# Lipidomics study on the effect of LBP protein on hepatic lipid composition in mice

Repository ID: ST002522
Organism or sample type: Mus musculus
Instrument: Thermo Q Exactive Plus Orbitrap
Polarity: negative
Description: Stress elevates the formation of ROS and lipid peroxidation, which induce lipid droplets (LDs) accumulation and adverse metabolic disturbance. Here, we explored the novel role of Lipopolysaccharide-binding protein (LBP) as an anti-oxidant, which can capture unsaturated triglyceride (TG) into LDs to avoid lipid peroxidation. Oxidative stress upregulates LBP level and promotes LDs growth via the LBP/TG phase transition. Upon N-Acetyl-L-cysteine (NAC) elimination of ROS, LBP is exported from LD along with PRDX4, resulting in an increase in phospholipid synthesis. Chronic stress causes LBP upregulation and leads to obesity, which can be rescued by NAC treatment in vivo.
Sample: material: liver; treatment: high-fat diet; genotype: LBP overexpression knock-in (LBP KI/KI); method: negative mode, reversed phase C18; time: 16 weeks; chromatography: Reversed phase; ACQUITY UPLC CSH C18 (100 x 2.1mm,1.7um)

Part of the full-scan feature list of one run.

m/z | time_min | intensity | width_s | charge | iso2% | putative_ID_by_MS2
922.5740 | 9.63 | 7.2e5 | 8 | 1 | 17 |
908.5582 | 9.63 | 3.1e5 | 6 | 1 | - |
990.5615 | 9.63 | 2.9e5 | 8 | 1 | - |
740.5194 | 9.65 | 8.8e6 | 7 | 1 | 11 |
808.5068 | 9.65 | 1.8e6 | 7 | 1 | - | C42H76NNaO10P-
1426.8339 | 9.65 | 1.2e6 | 7 | 1 | 37 |
876.4937 | 9.65 | 6.8e5 | 7 | 1 | - |
836.5393 | 9.65 | 4.3e5 | 10 | 1 | - | PS 40:5, C46H80NO10P [M-H]-
944.4810 | 9.65 | 3.5e5 | 7 | 1 | 18 |
772.5241 | 9.65 | 3.3e5 | 8 | - | - |
812.5395 | 9.67 | 1.0e6 | 10 | 1 | 13 |
316.7367 | 9.70 | 1.0e6 | 18 | - | - |
394.8879 | 9.72 | 4.8e5 | 33 | 1 | 7 |
318.7349 | 9.72 | 4.1e5 | 18 | - | - |
812.5778 | 9.74 | 3.5e5 | 7 | 1 | - | C44H82NO7P [M+HCOO]-
310.9288 | 9.74 | 3.1e5 | 33 | - | - |
316.9455 | 9.77 | 5.6e5 | 17 | 1 | - |
248.9587 | 9.77 | 5.2e5 | 18 | - | - |
378.9158 | 9.77 | 4.1e5 | 17 | 1 | - |
384.9328 | 9.77 | 3.9e5 | 12 | - | - |
242.9416 | 9.77 | 3.6e5 | 36 | - | - |
452.9198 | 9.77 | 3.6e5 | 11 | 1 | - |
764.5192 | 9.81 | 3.4e6 | 8 | 1 | - |
913.5765 | 9.81 | 1.6e6 | 7 | 1 | 18 | PI 40:4, C49H87O13P [M-H]-
838.5920 | 9.81 | 4.2e5 | 7 | 1 | - |
833.5101 | 9.81 | 3.9e5 | 8 | - | - |
816.5718 | 9.83 | 1.3e6 | 7 | 1 | 15 | PC 35:2, C43H82NO8P [M+HCOO]-
955.5484 | 9.83 | 5.5e5 | 7 | 1 | - | C48H85NaO15P-
887.5603 | 9.86 | 4.3e6 | 7 | 1 | 17 |
740.5195 | 9.86 | 2.1e6 | 7 | 1 | 11 |
854.5868 | 9.86 | 1.3e6 | 7 | 1 | - | PC 38:4, C46H84NO8P [M+HCOO]-
878.5864 | 9.88 | 2.9e7 | 5 | 1 | 17 | C48H84NO8P [M+HCOO]-
946.5741 | 9.88 | 4.6e6 | 8 | 1 | 17 | C50H86NNaO12P-
1014.5616 | 9.88 | 1.6e6 | 8 | 1 | 17 |
1082.5480 | 9.88 | 5.9e5 | 8 | 1 | 20 |
868.5584 | 9.88 | 5.8e5 | 8 | 1 | 49 |
256.9531 | 9.88 | 5.1e5 | 57 | - | - |
936.5453 | 9.88 | 3.9e5 | 8 | 1 | 39 |
219.6466 | 9.88 | 3.6e5 | 5 | - | - |
1008.5451 | 9.88 | 3.3e5 | 7 | 1 | 24 |
790.5350 | 9.90 | 5.1e5 | 7 | 1 | 18 | PE 40:6, C45H78NO8P [M-H]-
904.6023 | 9.90 | 3.3e5 | 7 | 1 | - |
722.5088 | 9.92 | 3.4e6 | 6 | 1 | 10 | C41H73NO7P-
790.4956 | 9.92 | 5.9e5 | 6 | 1 | - |
858.4823 | 9.92 | 3.0e5 | 6 | - | - |
766.5349 | 9.95 | 1.5e6 | 7 | 1 | 13 |
752.5193 | 9.95 | 1.2e6 | 7 | 1 | 14 |
820.5073 | 9.95 | 3.1e5 | 6 | 1 | - |
835.5259 | 9.95 | 2.8e5 | 7 | - | - |
748.5243 | 9.97 | 7.1e5 | 10 | 1 | - | C43H76NO7P [M-H]-
318.7350 | 9.97 | 5.8e5 | 8 | - | - |
316.7367 | 9.99 | 1.1e6 | 10 | - | - |
384.9328 | 9.99 | 3.9e5 | 12 | - | - |
452.9198 | 9.99 | 3.2e5 | 11 | - | - |
838.5558 | 10.02 | 6.3e5 | 10 | 1 | 18 |
778.5559 | 10.04 | 1.2e7 | 7 | 1 | 12 |
846.5429 | 10.04 | 2.5e6 | 7 | 1 | 14 |
914.5304 | 10.04 | 1.1e6 | 7 | 1 | 15 |
982.5179 | 10.04 | 4.7e5 | 7 | 1 | 16 |
768.5268 | 10.04 | 3.3e5 | 6 | 1 | - |
863.5621 | 10.06 | 1.4e6 | 6 | 1 | 15 | PI 36:1, C45H85O13P [M-H]-
775.5926 | 10.09 | 2.1e6 | 7 | 1 | 10 | C42H84N2O8P-
843.5815 | 10.09 | 6.0e5 | 6 | 1 | - | C43H85N2NaO10P-
940.5454 | 10.11 | 2.1e6 | 7 | 1 | 14 |
1008.5328 | 10.11 | 7.2e5 | 6 | 1 | 17 |
842.5872 | 10.11 | 3.2e5 | 6 | - | - |
1002.5158 | 10.11 | 3.2e5 | 8 | 1 | - |
872.5580 | 10.13 | 8.5e6 | 7 | 1 | 15 |
913.5760 | 10.13 | 1.3e6 | 7 | 1 | 14 | PI 40:4, C49H87O13P [M-H]-
794.5429 | 10.13 | 1.0e6 | 7 | 1 | 43 |
934.5282 | 10.13 | 5.9e5 | 7 | 1 | - |
1632.1289 | 10.13 | 4.9e5 | 6 | 1 | - |
862.5269 | 10.13 | 4.2e5 | 7 | - | - |
950.5003 | 10.13 | 3.9e5 | 7 | 1 | - |
821.5619 | 10.13 | 3.0e5 | 8 | - | - |
888.5297 | 10.13 | 3.0e5 | 6 | 1 | - |
804.5710 | 10.16 | 8.3e7 | 7 | 1 | 14 |
1564.1424 | 10.16 | 1.4e6 | 6 | 1 | 49 |
201.1426 | 10.16 | 9.5e5 | 7 | - | - |
201.3934 | 10.16 | 4.8e5 | 7 | - | - |
201.1485 | 10.16 | 4.6e5 | 7 | - | - |
744.5501 | 10.16 | 3.8e5 | 7 | 1 | - |
790.5348 | 10.20 | 2.6e7 | 7 | 1 | 14 | C45H78NO8P [M-H]-
1614.1573 | 10.20 | 7.6e5 | 6 | 1 | 64 |
1600.1201 | 10.20 | 4.2e5 | 5 | 1 | 63 |
213.8974 | 10.20 | 4.0e5 | 7 | - | - |
301.5412 | 10.20 | 4.0e5 | 10 | - | - |
213.6531 | 10.20 | 3.1e5 | 7 | - | - |
854.5864 | 10.23 | 6.2e7 | 7 | 1 | 15 | PC 38:4, C46H84NO8P [M+HCOO]-
858.5214 | 10.23 | 1.5e6 | 8 | 1 | 15 |
880.6017 | 10.23 | 1.3e6 | 7 | 1 | 18 | PC 40:5, C48H86NO8P [M+HCOO]-
213.6466 | 10.23 | 7.3e5 | 7 | 2 | - |
1664.1756 | 10.23 | 6.4e5 | 5 | 1 | 58 |
984.5445 | 10.23 | 3.8e5 | 10 | 1 | - |
1000.5164 | 10.23 | 3.1e5 | 10 | 1 | - |
816.5499 | 10.23 | 3.1e5 | 7 | - | - |
922.5740 | 10.25 | 5.4e6 | 7 | 1 | 18 | C48H86NNaO12P-
990.5612 | 10.25 | 1.3e6 | 8 | 1 | 20 |
844.5583 | 10.25 | 6.7e5 | 7 | 1 | 41 |
926.5090 | 10.25 | 2.9e5 | 10 | 1 | - |
912.5441 | 10.25 | 2.8e5 | 7 | 1 | - |
788.5402 | 10.27 | 6.5e5 | 10 | 1 | - |
1472.8743 | 10.27 | 4.5e5 | 7 | 1 | 41 |
775.5451 | 10.27 | 4.1e5 | 8 | 1 | - | PG 36:1, C42H81O10P [M-H]-
1058.5488 | 10.27 | 3.7e5 | 8 | 1 | - |
394.8877 | 10.32 | 5.5e5 | 7 | - | - |
235.9241 | 10.32 | 4.6e5 | 76 | - | - |
326.9009 | 10.32 | 3.1e5 | 7 | - | - |
367.9038 | 10.32 | 3.0e5 | 7 | - | - |
242.9415 | 10.32 | 2.9e5 | 8 | - | - |
582.5066 | 10.34 | 4.3e6 | 7 | 1 | 8 | C35H68NO5-
664.4133 | 10.34 | 2.2e6 | 5 | 1 | - |
572.4781 | 10.34 | 1.3e6 | 5 | 1 | 36 |
316.7367 | 10.34 | 8.6e5 | 7 | - | - |
599.4972 | 10.34 | 5.6e5 | 5 | - | - |
248.9587 | 10.34 | 4.3e5 | 8 | - | - |
316.9454 | 10.34 | 4.1e5 | 7 | - | - |
318.7349 | 10.34 | 3.9e5 | 7 | - | - |
378.9156 | 10.34 | 3.4e5 | 7 | - | - |
384.9325 | 10.34 | 3.1e5 | 7 | - | - |
650.4943 | 10.34 | 3.0e5 | 5 | - | - |
748.5232 | 10.36 | 3.9e5 | 7 | 1 | - | C43H76NO7P [M-H]-
966.5612 | 10.39 | 2.1e6 | 10 | 1 | 16 |
1034.5476 | 10.39 | 7.1e5 | 10 | 1 | 18 |
1028.5299 | 10.39 | 3.8e5 | 10 | - | - |
830.5865 | 10.41 | 6.7e7 | 7 | 1 | 14 | PC 36:2, C44H84NO8P [M+HCOO]-
898.5736 | 10.41 | 7.6e6 | 8 | 1 | 15 | C46H86NNaO12P-
1616.1729 | 10.41 | 9.0e5 | 6 | 1 | 53 |
207.6465 | 10.41 | 7.7e5 | 7 | 2 | - |
960.5434 | 10.41 | 5.2e5 | 10 | 1 | 25 |
1684.1603 | 10.41 | 4.4e5 | 7 | 1 | 53 |
207.8973 | 10.41 | 3.8e5 | 7 | - | - |
976.5163 | 10.41 | 3.8e5 | 8 | 1 | 36 |
770.5637 | 10.41 | 3.6e5 | 7 | 1 | - |
207.6528 | 10.41 | 3.4e5 | 7 | - | - |
882.5479 | 10.41 | 3.1e5 | 8 | 1 | - |
820.5580 | 10.43 | 8.9e5 | 10 | 1 | 39 |
888.5443 | 10.43 | 5.1e5 | 10 | 1 | 40 |
914.5470 | 10.43 | 3.3e5 | 8 | 1 | 29 |
1102.5348 | 10.46 | 3.1e5 | 10 | - | - |
784.5059 | 10.48 | 9.8e5 | 7 | 1 | - |
716.5194 | 10.50 | 6.0e6 | 7 | 1 | 12 |
896.4928 | 10.52 | 9.4e5 | 8 | 1 | 21 |
825.4970 | 10.52 | 3.7e5 | 10 | - | - |
980.4544 | 10.52 | 3.0e5 | 10 | 1 | - |
766.5343 | 10.55 | 1.3e8 | 7 | 1 | 14 |
834.5219 | 10.55 | 1.1e7 | 8 | 1 | 14 |
1534.0749 | 10.55 | 2.7e6 | 5 | 1 | 49 |
1556.0564 | 10.55 | 1.0e6 | 7 | 1 | 45 |
912.4653 | 10.55 | 6.4e5 | 7 | 1 | 26 |
850.4947 | 10.55 | 4.2e5 | 8 | - | - |
964.4788 | 10.55 | 4.1e5 | 10 | 1 | - |
864.5032 | 10.55 | 3.8e5 | 8 | 1 | - |
894.4444 | 10.55 | 3.1e5 | 7 | - | - |
953.4694 | 10.55 | 2.9e5 | 7 | 1 | - |
792.5504 | 10.57 | 1.8e6 | 7 | 1 | 12 | PE 40:5, C45H80NO8P [M-H]-
316.7367 | 10.57 | 1.1e6 | 15 | - | - |
318.7349 | 10.57 | 4.3e5 | 14 | - | - |
851.5082 | 10.57 | 3.8e5 | 10 | - | - |
301.5405 | 10.57 | 3.5e5 | 10 | - | - |
880.5173 | 10.57 | 2.9e5 | 10 | 1 | - |
902.5088 | 10.59 | 2.7e6 | 10 | 1 | 16 |
970.4954 | 10.59 | 8.9e5 | 11 | 1 | 23 |
824.4933 | 10.59 | 6.8e5 | 10 | - | - |
1038.4837 | 10.59 | 3.6e5 | 7 | 1 | - |
826.4931 | 10.59 | 2.9e5 | 10 | 1 | - |
880.6023 | 10.66 | 2.0e6 | 5 | 1 | 18 |
1480.8804 | 10.66 | 1.0e6 | 7 | 1 | 42 |
948.5896 | 10.66 | 4.0e5 | 5 | 1 | - |
992.5771 | 10.68 | 9.6e5 | 7 | 1 | 18 |
1060.5645 | 10.68 | 3.6e5 | 7 | 1 | 25 |
856.6023 | 10.71 | 1.7e7 | 7 | 1 | 16 | PC 38:3, C46H86NO8P [M+HCOO]-
924.5897 | 10.71 | 2.9e6 | 7 | 1 | 19 | C48H88NNaO12P-
846.5739 | 10.71 | 4.0e5 | 7 | 1 | 39 |
1454.8647 | 10.73 | 6.5e6 | 7 | 1 | 38 |
1522.8515 | 10.73 | 6.4e5 | 8 | 1 | 48 |
1455.3666 | 10.73 | 4.3e5 | 5 | 1 | - |
742.5350 | 10.75 | 2.4e7 | 6 | 1 | 12 |
810.5224 | 10.75 | 3.8e6 | 7 | 1 | 13 |
774.5399 | 10.75 | 1.6e6 | 6 | 1 | - |
818.5875 | 10.75 | 6.4e5 | 7 | 1 | 15 |
872.4923 | 10.75 | 3.1e5 | 7 | 1 | - |
878.5093 | 10.78 | 1.3e6 | 7 | 1 | 15 |
750.5398 | 10.78 | 1.1e6 | 7 | 1 | 12 |
946.4962 | 10.78 | 5.4e5 | 7 | 1 | - |
584.5227 | 10.78 | 3.5e5 | 7 | 1 | - |
800.4936 | 10.78 | 2.9e5 | 7 | 1 | 41 |
868.6026 | 10.80 | 5.3e5 | 6 | 1 | 20 | PC 39:4, C47H86NO8P [M+HCOO]-
666.4290 | 10.80 | 4.1e5 | 7 | 1 | - |
790.5926 | 10.85 | 4.1e5 | 8 | 1 | 14 |
1251.7876 | 10.85 | 3.3e5 | 7 | 1 | 35 |
452.9200 | 10.94 | 5.0e5 | 29 | 1 | - |
776.5535 | 10.94 | 3.0e5 | 18 | 1 | - | C45H80NO7P [M-H]-
520.9068 | 10.96 | 3.4e5 | 29 | 1 | - |
514.8899 | 10.96 | 2.9e5 | 29 | - | - |
792.5509 | 10.99 | 2.0e6 | 6 | 1 | 16 |
860.5378 | 10.99 | 4.6e5 | 7 | 1 | 20 |
844.6028 | 11.01 | 5.2e5 | 7 | 1 | 13 | PC 37:2, C45H86NO8P [M+HCOO]-
768.5506 | 11.03 | 5.1e6 | 7 | 1 | 12 |
836.5379 | 11.03 | 1.2e6 | 7 | 1 | 14 |
882.6182 | 11.03 | 7.5e5 | 7 | 1 | 16 |
904.5251 | 11.03 | 5.3e5 | 7 | 1 | 13 |
906.6180 | 11.03 | 3.7e5 | 7 | 1 | 19 |
972.5129 | 11.03 | 2.8e5 | 7 | 1 | 15 |
700.5251 | 11.10 | 3.5e5 | 7 | 1 | - | C39H76NO7P [M-H]-
750.5403 | 11.12 | 2.9e6 | 7 | 1 | 14 | C43H77NO7P-
780.5509 | 11.12 | 8.5e5 | 7 | 1 | 14 |
818.5277 | 11.12 | 7.3e5 | 7 | 1 | 12 |
886.5134 | 11.12 | 3.1e5 | 7 | 1 | - |
776.5557 | 11.12 | 3.1e5 | 7 | 1 | - | C45H80NO7P [M-H]-
276.7973 | 11.15 | 3.0e5 | 14 | - | - |
874.5744 | 11.21 | 5.4e5 | 7 | 1 | 15 |
806.5877 | 11.24 | 2.0e6 | 7 | 1 | 14 |
829.6402 | 11.26 | 1.1e6 | 7 | 1 | 16 | C46H90N2O8P-
1468.8806 | 11.26 | 8.2e5 | 7 | 1 | 38 |
803.6242 | 11.31 | 3.4e6 | 7 | 1 | 14 | SM 38:1;O2, C43H87N2O6P [M+HCOO]-
1185.7285 | 11.31 | 1.1e6 | 10 | 1 | 29 |
871.6114 | 11.31 | 7.4e5 | 7 | 1 | 11 |
256.9532 | 11.31 | 3.9e5 | 19 | - | - |
224.8016 | 11.31 | 2.9e5 | 11 | - | - |
832.6029 | 11.33 | 2.0e7 | 7 | 1 | 14 |
900.5898 | 11.33 | 3.8e6 | 8 | 1 | 17 |
968.5775 | 11.33 | 1.3e6 | 8 | 1 | 21 |
1036.5644 | 11.33 | 6.1e5 | 8 | 1 | 20 |
822.5749 | 11.33 | 5.1e5 | 7 | 1 | 44 |
890.5607 | 11.33 | 3.1e5 | 8 | 1 | 42 |
728.5555 | 11.33 | 3.0e5 | 7 | 1 | - |
962.5601 | 11.33 | 2.9e5 | 7 | 1 | - |
794.5660 | 11.35 | 1.5e6 | 5 | 1 | 14 | PE 40:4, C45H82NO8P [M-H]-
818.5667 | 11.35 | 3.7e5 | 5 | 1 | - |
726.5399 | 11.35 | 3.6e5 | 7 | 1 | - | C41H78NO7P [M-H]-
882.6179 | 11.37 | 1.0e6 | 7 | 1 | 19 | PC 40:4, C48H88NO8P [M+HCOO]-
855.6552 | 11.40 | 7.2e5 | 8 | 1 | 20 | SM 42:3;O2, C47H91N2O6P [M+HCOO]-
829.6402 | 11.44 | 8.6e5 | 7 | 1 | 15 | SM 40:2;O2, C45H89N2O6P [M+HCOO]-
858.6186 | 11.56 | 1.3e6 | 7 | 1 | 14 | PC 38:2, C46H88NO8P [M+HCOO]-
926.6061 | 11.56 | 3.2e5 | 7 | 1 | 16 |
692.4447 | 11.58 | 7.1e5 | 5 | 1 | - |
610.5386 | 11.58 | 6.0e5 | 5 | 1 | - |
600.5098 | 11.58 | 3.3e5 | 5 | 1 | 26 |
744.5512 | 11.65 | 4.5e6 | 7 | 1 | 11 |
812.5385 | 11.65 | 1.0e6 | 7 | 1 | 11 |
880.5253 | 11.65 | 4.9e5 | 7 | 1 | - |
948.5133 | 11.65 | 3.0e5 | 7 | 1 | - |
794.5667 | 11.70 | 1.2e6 | 5 | 1 | 15 |
800.6220 | 11.74 | 3.8e5 | 7 | 1 | 17 | C45H86NO10-
1482.8973 | 11.79 | 1.3e6 | 7 | 1 | 38 |
843.6559 | 11.83 | 4.1e5 | 7 | 1 | 16 | SM 41:2;O2, C46H91N2O6P [M+HCOO]-
817.6403 | 11.90 | 1.2e6 | 8 | 1 | 13 | C45H90N2O8P-
770.5665 | 11.90 | 4.7e5 | 7 | 1 | - |
885.6286 | 11.90 | 3.8e5 | 7 | 1 | - |
778.5717 | 11.92 | 5.1e5 | 7 | 1 | - |
242.9417 | 12.02 | 4.3e5 | 287 | - | - |
1187.7447 | 12.06 | 3.7e5 | 10 | 1 | 26 |
316.7369 | 12.08 | 1.1e6 | 21 | - | - |
318.7350 | 12.08 | 4.9e5 | 19 | - | - |
276.7973 | 12.20 | 4.6e5 | 32 | - | - |
378.9159 | 12.24 | 5.5e5 | 240 | - | - |
310.9289 | 12.24 | 3.6e5 | 280 | 1 | - |
520.9068 | 12.27 | 4.9e5 | 62 | - | - |
514.8899 | 12.27 | 3.4e5 | 63 | - | - |
588.8947 | 12.27 | 3.3e5 | 58 | - | - |
925.6582 | 12.36 | 1.8e6 | 7 | 1 | 16 | C49H95N2NaO10P-
993.6454 | 12.36 | 8.6e5 | 7 | 1 | 17 |
1061.6327 | 12.36 | 4.2e5 | 7 | 1 | 21 |
857.6707 | 12.38 | 7.1e6 | 7 | 1 | 17 | SM 42:2;O2, C47H93N2O6P [M+HCOO]-
730.5716 | 12.41 | 2.9e5 | 7 | 1 | - | C41H82NO7P [M-H]-
1248.3012 | 12.43 | 2.8e5 | 6 | 1 | 53 |
831.6553 | 12.45 | 2.0e7 | 8 | 1 | 15 |
899.6421 | 12.45 | 4.1e6 | 8 | 1 | 16 |
967.6296 | 12.45 | 1.7e6 | 8 | 1 | 18 |
1035.6169 | 12.45 | 7.8e5 | 8 | 1 | 16 |
821.6268 | 12.45 | 6.7e5 | 8 | 1 | 45 |
293.1738 | 12.45 | 5.7e5 | 10 | 1 | - | C17H25O4-
889.6131 | 12.45 | 4.1e5 | 8 | 1 | 38 |
683.5237 | 12.45 | 3.1e5 | 6 | 1 | - |
977.5843 | 12.45 | 3.0e5 | 7 | 1 | - |
1103.6032 | 12.48 | 3.9e5 | 10 | 1 | 18 |
772.5821 | 12.68 | 4.1e5 | 8 | 1 | - | PE 38:1, C43H84NO8P [M-H]-
746.4915 | 12.70 | 9.5e5 | 7 | 1 | 9 |
664.5852 | 12.70 | 5.9e5 | 7 | 1 | 9 |
654.5565 | 12.70 | 3.3e5 | 7 | - | - |
720.4759 | 12.75 | 2.1e6 | 6 | 1 | 10 |
638.5697 | 12.75 | 1.3e6 | 6 | 1 | 9 |
628.5409 | 12.75 | 8.1e5 | 6 | 1 | 35 |
655.5598 | 12.75 | 3.6e5 | 7 | 1 | - |
854.6682 | 12.77 | 4.3e5 | 7 | 1 | 16 | C49H92NO10-
772.5073 | 12.82 | 1.3e6 | 6 | 1 | 14 |
690.6007 | 12.82 | 5.6e5 | 7 | 1 | - | C43H80NO5-
680.5717 | 12.82 | 3.2e5 | 6 | - | - |
828.6532 | 12.84 | 1.9e6 | 7 | 1 | 16 |
910.5595 | 12.84 | 8.1e5 | 6 | 1 | 12 |
818.6245 | 12.84 | 7.3e5 | 7 | 1 | 41 |
896.6400 | 12.84 | 4.0e5 | 7 | 1 | 19 |
746.4917 | 12.86 | 1.7e6 | 7 | 1 | 11 |
681.5753 | 12.86 | 2.9e5 | 10 | 1 | 17 |
664.5852 | 12.89 | 9.5e5 | 7 | 1 | 12 | C41H78NO5-
654.5564 | 12.89 | 5.3e5 | 7 | - | - |
845.6709 | 13.00 | 2.7e6 | 8 | 1 | 16 | SM 41:1;O2, C46H93N2O6P [M+HCOO]-
913.6582 | 13.00 | 7.9e5 | 7 | 1 | 16 |
981.6456 | 13.00 | 3.5e5 | 8 | 1 | 15 |
760.5071 | 13.23 | 4.8e5 | 7 | 1 | 12 |
766.5176 | 13.25 | 4.9e5 | 7 | 1 | 13 |
642.5567 | 13.30 | 3.1e5 | 7 | 1 | 30 |
734.4919 | 13.32 | 1.1e6 | 7 | 1 | 12 |
652.5856 | 13.32 | 5.2e5 | 7 | 1 | 14 |
514.8899 | 13.41 | 3.5e5 | 173 | - | - |
859.6864 | 13.53 | 5.0e6 | 8 | 1 | 16 |
927.6739 | 13.53 | 1.2e6 | 8 | 1 | 15 |
995.6610 | 13.53 | 5.9e5 | 8 | 1 | 17 |
1063.6482 | 13.53 | 2.8e5 | 8 | 1 | 21 |
446.9030 | 13.73 | 4.0e5 | 174 | - | - |
326.9011 | 13.73 | 3.4e5 | 269 | - | - |
774.5227 | 13.75 | 5.5e6 | 7 | 1 | 11 |
692.6161 | 13.75 | 4.3e6 | 6 | 1 | 12 |
682.5875 | 13.75 | 2.3e6 | 6 | - | - |
316.9456 | 13.75 | 9.5e5 | 197 | - | - |
709.6064 | 13.75 | 8.6e5 | 6 | 1 | 13 |
684.5897 | 13.75 | 8.0e5 | 11 | 1 | 11 |
666.6006 | 13.82 | 9.3e6 | 7 | 1 | 11 | C41H80NO5-
656.5720 | 13.82 | 4.5e6 | 7 | 1 | 33 |
683.5907 | 13.82 | 1.7e6 | 11 | - | - |
248.9587 | 13.82 | 8.2e5 | 326 | - | - |
452.9199 | 13.82 | 7.8e5 | 173 | - | - |
748.5067 | 13.85 | 1.0e7 | 7 | 1 | 11 |
394.8880 | 13.85 | 7.2e5 | 240 | 1 | - |
734.5879 | 13.85 | 3.0e5 | 7 | 1 | - |
856.6835 | 13.87 | 4.9e5 | 7 | 1 | - |
462.8752 | 13.87 | 2.9e5 | 177 | - | - |
776.5383 | 14.12 | 3.3e5 | 7 | 1 | - |
762.5228 | 14.17 | 3.9e5 | 7 | 1 | - |
750.5225 | 14.19 | 1.0e6 | 7 | 1 | 10 |
668.6164 | 14.19 | 3.9e5 | 7 | 1 | - |
588.8946 | 14.21 | 3.9e5 | 171 | - | - |
794.5491 | 14.31 | 3.9e5 | 7 | 1 | - |
762.5225 | 14.33 | 2.7e6 | 7 | 1 | 11 |
680.6160 | 14.35 | 1.7e6 | 7 | 1 | 12 | C42H82NO5-
670.5874 | 14.35 | 8.9e5 | 7 | 1 | 40 |
697.6063 | 14.35 | 4.2e5 | 7 | 1 | - |
384.9329 | 14.37 | 7.7e5 | 174 | - | - |
520.9068 | 14.37 | 5.6e5 | 171 | - | - |
776.5382 | 14.81 | 5.1e6 | 7 | 1 | 13 |
694.6316 | 14.81 | 3.9e6 | 5 | 1 | 12 |
684.6029 | 14.81 | 1.9e6 | 7 | 1 | 39 |
711.6218 | 14.81 | 7.5e5 | 7 | 1 | - |
442.8912 | 14.81 | 2.9e5 | 173 | - | - |
794.6180 | 14.92 | 7.6e5 | 5 | 1 | 16 |
318.7350 | 14.92 | 4.8e5 | 20 | - | - |
778.5542 | 15.08 | 3.7e5 | 7 | 1 | - |
306.9170 | 15.08 | 3.1e5 | 173 | - | - |
1421.9402 | 15.33 | 3.4e5 | 8 | 1 | 44 |
352.7051 | 15.38 | 4.0e5 | 13 | - | - |
354.7020 | 15.38 | 3.9e5 | 8 | - | - |
444.6402 | 15.38 | 3.6e5 | 13 | - | - |
260.7700 | 15.38 | 2.9e5 | 11 | - | - |
262.7669 | 15.38 | 2.8e5 | 11 | - | - |
1447.9560 | 15.40 | 5.0e6 | 7 | 1 | 43 |
1469.9376 | 15.40 | 1.4e6 | 8 | 1 | 47 |
1537.9247 | 15.40 | 4.8e5 | 8 | 1 | 34 |
1473.9708 | 15.49 | 1.1e6 | 7 | 1 | 43 |
1495.9540 | 15.49 | 3.3e5 | 7 | 1 | 62 |
1471.9526 | 15.72 | 1.1e6 | 7 | 1 | - |
1539.9393 | 15.72 | 3.1e5 | 7 | 1 | 40 |
1449.9710 | 15.74 | 3.2e6 | 7 | 1 | 45 |
262.7668 | 15.74 | 4.0e5 | 10 | - | - |
260.7699 | 15.74 | 3.3e5 | 10 | - | - |
444.6400 | 15.76 | 9.5e5 | 8 | - | - |
352.7050 | 15.76 | 7.6e5 | 8 | - | - |
354.7019 | 15.76 | 7.3e5 | 8 | 1 | 54 |
446.6369 | 15.76 | 5.2e5 | 8 | 1 | 66 |
316.7367 | 15.79 | 8.6e5 | 11 | - | - |
1475.9858 | 15.79 | 5.9e5 | 8 | 1 | 47 |
588.6872 | 15.79 | 3.5e5 | 8 | - | - |
1451.9870 | 16.02 | 1.1e6 | 8 | 1 | 48 |
1473.9689 | 16.02 | 3.5e5 | 7 | 1 | - |
1425.9720 | 16.02 | 3.4e5 | 7 | 1 | 34 |
1478.0018 | 16.06 | 3.3e5 | 8 | 1 | 58 |
276.7972 | 16.15 | 3.0e6 | 25 | - | - |
262.8779 | 16.15 | 6.6e5 | 26 | - | - |
211.8808 | 16.24 | 7.0e5 | 29 | - | - |
379.2659 | 16.47 | 3.3e5 | 208 | - | - |
293.1738 | 16.50 | 7.0e5 | 101 | 1 | - | C17H25O4-
361.1607 | 16.50 | 3.2e5 | 14 | 1 | - | C18H26NaO6-
377.2701 | 16.50 | 2.9e5 | 14 | 1 | - |
976.8284 | 16.56 | 6.1e5 | 6 | 1 | 28 |
276.7972 | 16.61 | 3.0e6 | 7 | - | - |
349.8723 | 16.61 | 8.2e5 | 59 | - | - |
211.8808 | 16.61 | 7.9e5 | 10 | - | - |
262.8779 | 16.61 | 6.2e5 | 11 | - | - |
499.3609 | 16.66 | 3.9e5 | 376 | - | - | C28H51O7-
276.7973 | 16.95 | 4.1e6 | 9 | - | - |
211.8808 | 16.95 | 1.1e6 | 9 | - | - |
262.8779 | 16.95 | 8.9e5 | 9 | - | - |
384.9327 | 16.98 | 3.8e5 | 12 | 1 | - |
452.9198 | 16.98 | 3.2e5 | 12 | - | - |
904.8290 | 17.00 | 1.2e6 | 6 | 1 | 22 |
930.8448 | 17.00 | 6.3e5 | 7 | 1 | 21 |
211.8808 | 17.16 | 7.1e5 | 14 | - | - |
276.7972 | 17.18 | 2.2e6 | 11 | - | - |
384.9328 | 17.18 | 3.4e5 | 15 | - | - |
452.9198 | 17.23 | 3.1e5 | 14 | - | - |
